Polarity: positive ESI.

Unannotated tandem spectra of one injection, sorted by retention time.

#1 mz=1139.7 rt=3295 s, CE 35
1081.6 100.0
1121.7 38.5
1010.5 3.2
1053.6 2.7
1111.8 2.4
1082.7 1.2
879.5 1.2

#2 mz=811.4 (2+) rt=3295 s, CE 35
736.7 100.0
680.5 37.6
679.8 22.1
737.6 21.5
1164.6 14.2
1165.6 13.1
722.7 12.8
788.4 12.5
666.2 12.2
1222.5 7.8
794.1 7.0
787.8 7.0
728.3 6.1
1065.5 5.9

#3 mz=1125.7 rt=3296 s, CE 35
1066.6 100.0
1067.7 89.7
1107.7 23.1
1106.7 21.3
996.7 7.2
995.7 6.8
1038.7 3.4
1097.8 3.3
1039.7 2.9
1096.7 2.9
899.7 2.1
864.6 1.9
1063.8 1.6
949.7 1.5

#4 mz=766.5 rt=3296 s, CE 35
587.4 100.0
656.2 19.0
569.5 13.9
739.8 11.7
748.7 11.5
638.6 9.7
749.7 8.8
553.5 8.7
731.4 8.5
459.2 7.2
626.0 6.5
637.6 6.0
634.9 5.3
484.3 4.9

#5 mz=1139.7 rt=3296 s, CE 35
1081.6 100.0
1121.6 38.4
1010.6 3.7
1111.7 3.1
1053.8 2.3
914.6 1.5
879.5 1.0

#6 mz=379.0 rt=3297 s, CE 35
310.9 100.0
309.9 30.4

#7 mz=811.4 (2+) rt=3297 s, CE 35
736.7 100.0
680.6 61.2
737.5 35.3
788.3 23.6
723.0 22.0
1165.6 20.9
679.8 17.4
1164.6 15.3
666.1 13.1
793.6 12.6
789.1 9.5
1066.5 7.8
728.2 7.4
667.0 6.8

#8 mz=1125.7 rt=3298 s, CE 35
1066.7 100.0
1067.7 76.3
1106.7 23.0
1107.8 21.6
1066.0 10.9
995.6 8.6
996.7 5.8
1096.6 3.8
1038.9 3.3
864.5 2.6
1039.7 2.5
1097.7 2.5
899.7 2.2
994.7 1.7

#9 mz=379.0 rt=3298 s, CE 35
310.9 100.0
309.9 29.1

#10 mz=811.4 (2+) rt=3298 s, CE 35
736.7 100.0
680.2 40.2
737.5 17.7
788.6 17.0
722.8 14.5
1165.6 13.2
1164.6 13.0
666.1 10.7
681.0 10.0
793.9 7.5
793.2 6.6
1066.5 6.2
787.8 5.8
1166.7 5.5

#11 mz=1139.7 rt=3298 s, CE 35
1081.6 100.0
1121.6 37.2
1010.6 5.9
1111.6 3.8
1053.7 3.1
1082.6 1.9
914.5 1.1
1080.0 1.0

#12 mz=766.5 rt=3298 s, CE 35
587.5 100.0
569.4 33.9
555.7 31.3
541.3 22.2
720.3 22.2
610.3 20.8
626.4 17.2
631.5 16.8
749.5 16.3
748.0 13.8
738.5 12.9
637.7 11.5
540.3 10.4
359.1 10.1

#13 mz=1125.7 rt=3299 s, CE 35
1067.6 100.0
1066.6 78.9
1107.7 26.0
1106.6 19.2
996.7 7.5
995.7 5.2
1039.8 3.5
1097.7 3.0
864.4 2.2
1038.6 2.1
1096.6 2.0
994.9 1.7
1063.8 1.4
899.4 1.4

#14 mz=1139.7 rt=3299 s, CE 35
1081.6 100.0
1121.7 39.7
1010.6 3.0
1053.7 3.0
1111.8 3.0
1082.6 2.2
914.5 1.3
1122.5 1.2
879.7 1.1
1111.2 1.0
1077.6 1.0

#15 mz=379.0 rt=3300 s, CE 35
311.0 100.0
310.2 46.3

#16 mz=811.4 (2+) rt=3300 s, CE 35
736.7 100.0
680.5 33.9
737.5 19.5
679.8 19.5
1165.6 13.9
788.5 13.4
722.7 11.4
1164.6 11.4
666.5 9.3
793.6 8.7
1222.5 7.5
1066.6 6.4
1065.5 5.3
1166.7 5.2

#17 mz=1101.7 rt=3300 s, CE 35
665.3 100.0
647.3 29.5
1083.6 28.1
485.3 21.3
1043.6 10.1
970.5 8.6
607.4 8.2
891.4 7.8
486.2 7.7
988.5 5.8
1073.3 5.3
892.5 4.7
372.4 3.8
745.3 3.7

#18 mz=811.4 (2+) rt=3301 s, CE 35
736.6 100.0
680.1 47.8
737.4 20.9
722.7 14.6
788.5 13.8
1164.5 13.1
666.2 12.2
1165.6 10.7
787.8 7.3
793.3 6.7
1065.4 6.3
681.0 5.8
1066.5 5.0
1222.5 5.0

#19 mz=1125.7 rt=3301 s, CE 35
1067.7 100.0
1066.6 95.4
1107.7 25.2
1106.7 21.0
996.7 6.7
995.6 6.4
1039.6 3.8
1038.7 3.6
1097.8 3.5
1096.6 3.2
864.3 2.4
899.5 2.3
865.5 2.0
1062.7 1.4

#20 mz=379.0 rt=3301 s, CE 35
311.0 100.0
310.0 31.9

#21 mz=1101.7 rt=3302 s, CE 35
665.2 100.0
647.3 34.1
1083.7 26.8
485.3 20.3
1043.5 17.2
607.3 10.0
486.2 7.8
891.4 7.1
892.3 6.5
970.5 6.1
339.2 5.2
988.4 4.3
598.4 4.3
391.2 4.0

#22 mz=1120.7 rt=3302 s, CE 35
994.6 100.0
765.5 98.0
965.0 96.6
1062.6 69.9
1093.5 65.5
973.2 55.4
836.5 46.7
1007.7 45.8
1010.8 40.5
990.0 40.0
678.4 37.4
721.7 31.8
1025.3 26.0
1077.4 23.8

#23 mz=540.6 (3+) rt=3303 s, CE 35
736.9 100.0
512.3 63.4
933.6 57.6
442.1 39.3
364.0 24.3
809.6 15.8
523.4 15.3
522.6 14.5

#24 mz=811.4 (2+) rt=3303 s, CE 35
737.0 100.0
736.3 72.9
680.5 43.5
679.8 27.6
788.1 24.0
1164.5 22.9
722.8 18.4
1165.5 16.1
666.1 14.4
793.3 9.4
1065.5 8.5
1221.6 8.5
1222.6 6.7
1066.5 6.0

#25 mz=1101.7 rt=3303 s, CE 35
665.3 100.0
647.3 30.1
1083.6 29.1
485.3 21.5
1043.5 21.4
891.5 9.0
607.4 8.7
486.3 7.1
339.2 6.3
892.5 5.4
391.2 5.2
970.5 5.0
504.3 3.6
988.6 3.5

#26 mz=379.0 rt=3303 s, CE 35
311.0 100.0
310.0 36.3

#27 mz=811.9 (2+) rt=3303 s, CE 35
736.8 100.0
680.3 52.7
737.5 50.5
788.6 24.4
1165.6 18.0
722.9 14.9
680.9 14.5
666.2 12.3
802.3 12.0
794.1 9.6
1222.6 8.6
1166.6 8.0
1164.6 7.1
1066.5 6.9

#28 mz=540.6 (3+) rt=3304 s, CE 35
472.8 100.0
1137.8 89.4
498.6 80.7
483.1 59.9
177.3 45.7
395.2 38.9
521.8 35.5
321.4 28.4
512.3 26.4
428.0 19.4
524.3 9.0

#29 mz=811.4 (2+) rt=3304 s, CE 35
736.7 100.0
680.2 50.6
737.5 29.5
788.3 19.3
666.5 15.6
1165.6 14.8
722.7 12.2
1164.6 11.3
793.7 10.5
681.0 7.8
1066.5 6.4
1065.5 6.2
1222.6 6.2
789.0 5.7

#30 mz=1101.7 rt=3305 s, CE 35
665.2 100.0
647.3 28.4
1083.7 26.4
485.3 19.0
1043.5 16.7
607.3 9.3
892.3 8.3
891.4 7.6
486.2 7.4
504.3 6.3
339.3 5.3
970.4 4.1
632.4 3.8
988.5 3.3

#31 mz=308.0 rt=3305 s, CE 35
280.0 100.0
244.0 84.5
265.9 51.2
202.1 30.6
245.1 11.2
175.0 9.7
208.1 8.0
209.2 6.5
180.2 4.6
222.9 3.0
238.0 2.5
215.9 2.3

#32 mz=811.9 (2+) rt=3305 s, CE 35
736.8 100.0
737.5 51.3
680.3 48.1
788.6 25.8
681.0 21.9
1165.6 21.5
722.8 15.0
666.3 10.9
794.0 10.2
1222.5 9.8
1066.6 8.7
1166.6 8.6
1164.6 8.0
802.2 6.8

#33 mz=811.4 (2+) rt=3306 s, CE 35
736.6 100.0
680.6 31.4
679.9 25.1
737.5 24.4
788.5 15.5
1165.6 12.6
1164.5 11.7
666.5 11.2
723.1 8.9
1065.5 8.3
722.4 6.0
1066.6 5.7
665.8 5.7
1222.6 5.5

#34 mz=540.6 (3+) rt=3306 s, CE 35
736.5 100.0
509.5 77.7
367.3 73.8
437.8 68.7
410.6 51.7
165.2 51.4
522.1 46.1
340.2 45.0
422.2 44.1
1164.7 36.7
523.9 34.7
496.2 33.7
472.2 14.5
305.2 10.2

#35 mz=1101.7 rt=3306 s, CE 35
665.3 100.0
647.3 29.2
1083.6 25.7
1043.4 19.1
485.3 15.3
607.4 8.9
891.6 8.6
892.6 6.2
486.4 6.2
988.6 5.8
970.4 5.5
339.1 5.4
632.4 4.0
504.4 3.6

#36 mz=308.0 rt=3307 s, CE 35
280.0 100.0
244.1 91.3
265.9 48.2
202.0 32.6
245.1 15.6
209.1 7.6
208.0 7.6
175.1 7.1
179.9 3.2
216.1 3.1
223.1 2.8
238.0 2.6
174.3 1.0

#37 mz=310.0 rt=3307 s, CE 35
282.0 100.0
246.1 57.5
267.9 52.1
244.1 28.8
204.1 18.4
202.1 8.1
245.3 7.4
247.2 7.1
209.0 5.6
177.1 4.4
208.2 4.1
210.1 3.2
180.1 2.6
240.0 2.5

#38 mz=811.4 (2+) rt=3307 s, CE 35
736.7 100.0
680.2 46.2
737.5 25.0
788.2 19.0
681.0 15.1
1165.5 13.7
1164.5 13.7
722.7 13.2
666.6 10.6
793.5 9.1
1065.6 6.5
1222.6 6.3
801.8 5.4
665.8 5.3

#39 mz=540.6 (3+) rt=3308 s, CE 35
533.5 100.0
395.9 67.6
491.3 49.5
252.5 36.5
872.9 34.4
512.3 25.7
196.1 25.2
469.4 25.1
483.6 23.3
327.4 19.7
828.5 18.8
523.2 18.2
808.5 17.9
373.5 17.0

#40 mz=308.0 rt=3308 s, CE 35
280.0 100.0
244.1 78.9
266.0 52.4
202.0 24.4
245.1 11.6
209.1 8.9
175.1 7.8
208.1 6.5
180.1 2.5
238.1 2.3
223.1 2.2
216.1 1.9

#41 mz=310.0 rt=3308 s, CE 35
282.0 100.0
245.9 57.9
268.0 52.8
244.1 26.7
204.0 17.5
202.0 9.1
247.0 6.0
209.0 5.2
177.0 5.2
208.0 4.4
210.2 3.2
211.1 2.8
225.1 2.3
240.0 2.2

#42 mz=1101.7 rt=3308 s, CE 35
665.2 100.0
647.3 33.7
1083.7 33.0
485.3 18.4
1043.5 17.2
486.2 10.4
607.4 9.5
970.5 8.1
891.4 7.5
339.3 6.2
892.5 6.0
988.5 5.8
504.3 5.4
745.4 4.2

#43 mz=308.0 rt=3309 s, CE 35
280.0 100.0
244.0 83.4
265.9 54.3
202.0 28.3
245.1 13.2
209.1 9.4
175.0 8.9
208.1 8.0
238.0 3.8
180.2 3.2
223.1 1.5
216.1 1.2

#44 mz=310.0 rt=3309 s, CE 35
282.0 100.0
268.0 60.3
246.0 58.2
244.0 28.8
204.1 19.6
202.1 9.7
247.1 7.9
209.1 5.6
245.0 5.5
208.1 4.7
177.1 4.1
211.2 3.7
175.1 3.6
240.0 3.2

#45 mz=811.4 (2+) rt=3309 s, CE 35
737.0 100.0
680.1 70.7
736.3 60.6
788.2 24.2
1164.6 20.1
722.6 17.2
1165.6 16.6
681.0 12.2
666.5 11.7
665.8 10.4
793.3 10.3
1221.6 9.4
789.0 9.0
1222.6 8.9

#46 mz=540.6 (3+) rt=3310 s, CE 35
391.3 100.0
426.9 73.8
438.5 51.2
522.3 17.7

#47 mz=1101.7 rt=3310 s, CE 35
665.3 100.0
1083.7 31.2
647.2 30.7
1043.6 20.4
485.3 17.5
607.3 11.2
486.3 8.1
891.4 6.8
339.3 5.9
892.4 5.6
988.3 5.5
1073.6 4.9
970.4 4.8
504.4 4.0

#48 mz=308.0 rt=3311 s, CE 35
280.0 100.0
244.1 87.5
266.1 52.0
202.0 27.2
245.1 13.4
209.2 8.0
208.2 7.9
175.2 5.9
180.1 2.7
238.0 2.3
223.0 2.3
174.5 1.5
216.2 1.3
106.2 1.1

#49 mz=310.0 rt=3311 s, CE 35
282.0 100.0
246.0 61.5
268.0 57.8
244.1 26.5
204.0 16.9
202.1 10.1
247.1 6.8
208.1 5.2
177.1 4.5
209.2 3.9
244.9 3.1
280.9 2.9
175.0 2.8
240.0 2.5

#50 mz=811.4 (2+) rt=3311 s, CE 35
736.7 100.0
680.6 56.4
737.5 40.2
679.9 23.0
788.3 19.7
1165.6 16.5
1164.5 15.9
722.8 11.5
793.8 11.2
666.1 10.2
1065.6 8.3
789.1 8.0
1222.7 7.4
802.1 7.4

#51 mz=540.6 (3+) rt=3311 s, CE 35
680.1 100.0
519.0 98.7
512.2 81.1
728.0 67.7
441.1 59.6
406.8 57.0
571.0 49.2
349.2 45.0
369.3 40.3
486.9 30.7
625.4 30.7
643.2 26.4
454.1 24.1
554.3 22.2

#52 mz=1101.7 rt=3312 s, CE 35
665.4 100.0
1083.7 26.2
647.4 22.1
1043.5 20.0
485.3 15.9
607.4 11.3
892.3 7.6
486.3 7.2
891.3 6.7
339.1 5.5
988.6 3.9
504.3 3.7
632.3 3.6
745.3 3.5

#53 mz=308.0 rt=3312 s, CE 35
280.0 100.0
244.1 85.0
265.9 52.9
202.1 22.9
245.0 11.6
175.1 8.0
209.1 7.5
208.0 6.0
238.1 3.4
223.1 2.4
180.1 2.2
216.1 1.8

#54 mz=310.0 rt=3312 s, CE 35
282.0 100.0
246.1 57.4
267.9 52.6
244.1 25.9
204.1 16.5
202.0 8.9
245.2 8.0
247.2 8.0
208.1 5.3
177.0 5.1
209.1 5.0
211.1 3.6
210.1 3.2
175.0 2.5

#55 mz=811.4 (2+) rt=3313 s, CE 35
736.6 100.0
680.1 43.4
737.5 21.4
722.6 15.0
788.6 14.7
1164.6 13.9
1165.6 12.5
666.1 11.7
787.9 10.7
681.0 9.7
801.9 7.4
1065.5 6.2
793.9 5.3
1221.5 5.2

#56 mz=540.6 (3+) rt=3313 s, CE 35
736.2 100.0
245.5 92.8
512.3 60.5
642.3 54.8
496.6 54.3
480.8 36.7
512.9 36.3
434.9 30.0
440.4 28.8
489.8 19.8
442.4 16.3
1031.6 15.7
523.5 9.0

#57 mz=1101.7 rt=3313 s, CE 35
665.2 100.0
1083.6 26.6
647.4 23.8
485.3 18.8
1043.5 15.5
607.3 10.5
486.2 6.7
339.2 5.7
988.5 5.1
891.5 5.1
970.5 4.9
504.3 4.9
745.3 4.1
391.3 3.5

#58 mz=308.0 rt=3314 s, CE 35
280.0 100.0
244.0 85.9
266.0 48.7
202.0 28.5
245.0 9.5
175.0 7.8
208.2 7.6
209.2 7.4
180.0 4.4
238.0 3.0
216.0 1.9
223.1 1.8

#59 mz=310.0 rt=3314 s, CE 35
282.0 100.0
246.0 62.6
268.0 60.5
244.1 27.5
204.1 20.9
202.0 9.5
247.0 9.0
177.1 6.1
245.1 6.1
209.1 5.9
208.1 5.8
225.0 3.0
175.1 2.7
211.1 2.7

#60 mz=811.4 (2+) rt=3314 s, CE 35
736.7 100.0
680.3 58.2
737.5 37.1
788.5 25.3
722.9 20.4
1165.6 18.0
666.2 14.1
793.9 11.9
1164.5 10.5
1066.5 7.1
1222.6 6.2
1166.7 5.6
667.0 5.3
1065.6 4.9

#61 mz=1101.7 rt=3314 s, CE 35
665.3 100.0
1083.7 29.1
647.3 28.6
485.3 21.6
1043.5 17.6
607.2 8.9
486.3 8.6
891.3 6.7
892.3 5.8
970.4 5.7
339.2 5.1
504.3 4.5
988.4 4.1
632.4 3.8

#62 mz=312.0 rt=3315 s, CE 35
284.0 100.0
246.0 59.5
270.0 58.9
248.1 28.4
204.0 17.9
247.1 13.3
206.0 11.1
283.2 10.0
211.1 6.4
177.0 4.8
210.1 4.4
249.1 4.3
209.0 3.8
242.0 3.1

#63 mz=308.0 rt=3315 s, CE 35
280.0 100.0
244.0 77.1
266.0 53.1
202.0 28.1
245.1 11.5
175.0 8.0
208.1 7.3
209.2 6.9
180.2 3.2
238.1 2.7
223.0 2.3
240.1 1.9
216.0 1.5

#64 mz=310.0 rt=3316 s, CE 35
282.0 100.0
246.0 57.6
268.0 55.7
244.1 26.1
204.0 19.6
245.2 9.4
202.0 9.3
247.0 7.7
209.1 6.1
177.0 5.4
208.1 5.0
210.2 3.4
180.1 3.2
211.1 3.1

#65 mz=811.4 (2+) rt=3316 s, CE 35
736.6 100.0
680.2 50.7
737.5 15.2
1164.6 14.2
722.6 14.0
788.6 11.4
1165.6 10.3
666.5 9.3
787.9 9.1
1065.5 6.4
665.8 5.6
1066.5 5.5
793.3 5.3
728.2 5.3

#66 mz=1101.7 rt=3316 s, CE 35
665.3 100.0
1083.6 33.0
647.3 30.4
1043.5 22.0
485.3 17.1
891.4 12.0
607.3 10.3
486.3 8.6
970.4 4.7
598.3 4.6
892.6 4.6
339.2 4.6
504.4 4.3
745.3 4.2

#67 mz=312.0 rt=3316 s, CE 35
284.0 100.0
246.0 64.7
270.0 52.2
248.1 32.2
204.0 21.8
283.2 18.8
247.1 17.2
206.0 8.9
211.2 7.4
210.2 6.7
269.1 6.0
177.0 5.9
179.1 4.1
249.2 3.6

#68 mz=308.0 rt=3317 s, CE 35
280.1 100.0
244.0 89.0
265.9 57.2
202.1 29.4
245.0 11.1
209.2 8.8
175.1 7.9
208.0 7.7
180.1 3.2
223.0 2.8
238.2 2.7
215.9 1.5

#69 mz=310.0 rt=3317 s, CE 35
282.0 100.0
268.0 63.2
246.0 55.9
244.1 27.5
204.1 17.4
247.1 10.0
202.0 9.6
208.1 6.3
245.3 5.7
177.1 4.3
239.9 3.0
209.1 2.9
211.2 2.6
225.0 2.6

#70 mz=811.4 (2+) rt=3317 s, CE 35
736.7 100.0
680.2 47.7
737.5 29.2
788.2 21.6
681.0 14.2
1165.7 14.1
1164.6 13.9
666.2 12.5
722.7 11.7
789.0 9.9
793.2 8.3
1222.6 8.3
1065.5 6.8
801.9 6.5

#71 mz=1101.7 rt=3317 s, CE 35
665.3 100.0
647.4 33.8
1083.6 27.7
485.3 18.2
1043.5 17.7
607.2 7.9
891.4 6.6
504.2 6.3
486.2 5.0
339.2 4.6
632.3 4.6
970.5 4.3
892.4 3.8
988.5 3.2

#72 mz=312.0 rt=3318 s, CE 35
284.0 100.0
269.9 61.6
246.1 59.1
248.1 28.7
204.0 18.8
247.1 17.8
283.1 15.3
206.0 8.4
210.1 7.6
211.2 6.5
177.0 5.4
249.1 3.5
245.1 3.4
179.1 3.3

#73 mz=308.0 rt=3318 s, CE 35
280.0 100.0
244.1 89.3
266.0 50.6
202.1 28.7
245.1 9.8
209.1 9.4
208.1 7.8
175.1 7.3
223.1 3.0
238.0 2.8
180.1 2.4
216.2 1.4
106.1 1.1

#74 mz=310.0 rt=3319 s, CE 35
282.0 100.0
246.1 59.7
268.0 56.2
244.1 24.7
204.0 19.8
202.0 9.5
247.2 7.7
245.1 6.9
177.0 5.6
209.1 5.6
208.2 5.5
240.0 3.6
211.1 3.3
225.0 2.9

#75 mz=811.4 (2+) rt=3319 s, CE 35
736.7 100.0
680.5 44.0
737.5 29.3
679.9 22.1
788.6 15.0
1165.5 14.5
666.1 12.9
1164.5 12.8
722.7 12.5
787.8 9.4
1065.5 8.7
793.2 8.7
1222.6 6.9
1221.6 6.4

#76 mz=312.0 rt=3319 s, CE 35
284.0 100.0
246.0 55.1
269.9 50.5
248.1 25.2
204.0 14.9
247.0 11.2
206.0 9.8
176.9 7.8
211.2 6.4
210.1 6.1
245.1 4.1
249.1 2.8
226.9 2.8
208.1 2.6

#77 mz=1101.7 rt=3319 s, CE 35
665.2 100.0
1083.6 29.0
647.2 27.9
1043.5 21.1
485.3 18.6
607.2 10.1
486.3 10.1
892.4 7.3
891.6 6.0
970.3 5.7
504.3 4.8
339.3 4.6
988.6 4.0
391.3 3.3

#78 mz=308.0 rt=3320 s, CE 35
280.1 100.0
244.1 79.9
266.0 47.0
202.0 27.8
245.2 12.7
209.1 9.1
175.0 7.8
208.1 6.7
180.1 3.8
238.1 2.2
216.1 1.8
223.0 1.6

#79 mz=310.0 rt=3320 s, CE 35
282.0 100.0
267.9 55.8
246.1 54.2
244.1 27.4
204.0 20.0
202.0 9.7
245.2 9.3
247.1 9.1
209.0 6.7
177.0 6.1
208.1 5.2
211.2 3.5
225.0 2.7
240.1 2.7

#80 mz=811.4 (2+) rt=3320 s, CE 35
736.6 100.0
680.1 45.4
788.2 17.7
737.5 17.2
1164.7 15.9
666.2 13.0
1165.6 9.3
722.5 7.8
723.1 7.2
1221.7 6.5
793.3 6.1
1065.5 5.9
681.0 5.2
1222.6 4.9

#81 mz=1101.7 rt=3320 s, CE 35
665.4 100.0
647.3 28.7
1083.6 24.2
485.3 20.3
1043.4 19.3
486.4 9.1
607.3 8.5
891.4 6.2
892.5 5.8
504.3 5.3
339.2 5.2
970.6 4.0
988.3 3.2
875.0 3.2

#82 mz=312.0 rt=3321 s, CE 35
284.0 100.0
246.1 56.7
270.0 54.3
248.1 29.7
203.9 21.8
247.2 17.9
283.1 17.1
206.1 8.9
177.0 6.2
245.1 6.1
210.1 5.8
269.0 5.2
211.1 5.2
249.2 4.7

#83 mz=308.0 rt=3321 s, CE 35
280.0 100.0
244.0 94.3
265.9 60.6
202.0 26.6
245.1 13.1
175.1 8.6
208.1 7.0
209.2 6.3
180.0 4.7
215.9 2.6
223.1 2.2
238.1 2.0
240.1 1.2

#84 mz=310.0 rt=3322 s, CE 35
282.0 100.0
246.1 56.5
267.9 54.0
244.1 27.0
204.1 15.4
202.1 9.7
247.1 6.3
208.2 5.8
209.0 5.3
177.1 5.2
245.2 4.8
240.1 3.1
211.1 2.9
210.2 2.2

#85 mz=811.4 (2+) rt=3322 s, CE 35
736.7 100.0
680.1 43.1
788.2 17.5
737.5 15.2
680.9 11.7
1164.6 11.7
666.2 11.4
722.8 11.2
1165.6 10.2
1065.6 7.8
728.0 6.7
793.1 5.9
1066.5 5.7
788.9 5.5

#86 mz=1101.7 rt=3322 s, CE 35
665.3 100.0
647.4 30.0
1083.6 29.7
485.3 21.1
1043.5 16.3
891.4 9.8
607.4 9.6
486.2 7.5
339.2 6.8
970.4 5.6
892.3 4.9
391.3 4.4
632.2 4.3
745.4 4.0

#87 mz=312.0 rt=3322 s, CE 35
284.1 100.0
246.1 59.0
270.0 53.5
248.1 32.6
283.0 19.4
204.0 19.3
247.1 18.3
206.0 9.9
269.1 8.8
245.2 8.1
211.2 7.1
210.1 6.0
177.1 5.9
249.2 4.3

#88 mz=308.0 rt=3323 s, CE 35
280.0 100.0
244.1 87.3
266.0 53.4
202.1 25.7
245.0 14.8
209.2 9.6
175.1 8.5
208.1 7.9
180.2 3.2
238.1 2.7
223.0 1.8
216.1 1.7

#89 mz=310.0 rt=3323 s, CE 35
282.0 100.0
267.9 57.0
246.2 53.0
244.0 31.2
204.0 15.9
202.1 9.8
247.1 9.3
208.1 6.5
245.2 6.5
209.1 5.4
177.1 4.3
240.0 3.5
210.2 2.7
211.1 2.3

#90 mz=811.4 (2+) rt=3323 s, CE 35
736.7 100.0
680.2 39.0
737.5 18.8
788.3 17.0
1165.6 14.8
666.2 12.9
1164.6 12.3
723.2 10.9
680.9 10.1
1222.7 6.6
1066.5 5.9
789.1 5.5
793.3 4.9
1065.6 4.6

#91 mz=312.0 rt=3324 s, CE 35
284.0 100.0
269.9 64.2
246.1 59.8
248.1 32.3
204.0 18.9
247.0 15.5
283.0 14.1
206.1 10.5
211.1 6.8
177.1 6.4
245.2 5.2
210.2 4.5
249.1 4.2
209.2 2.9
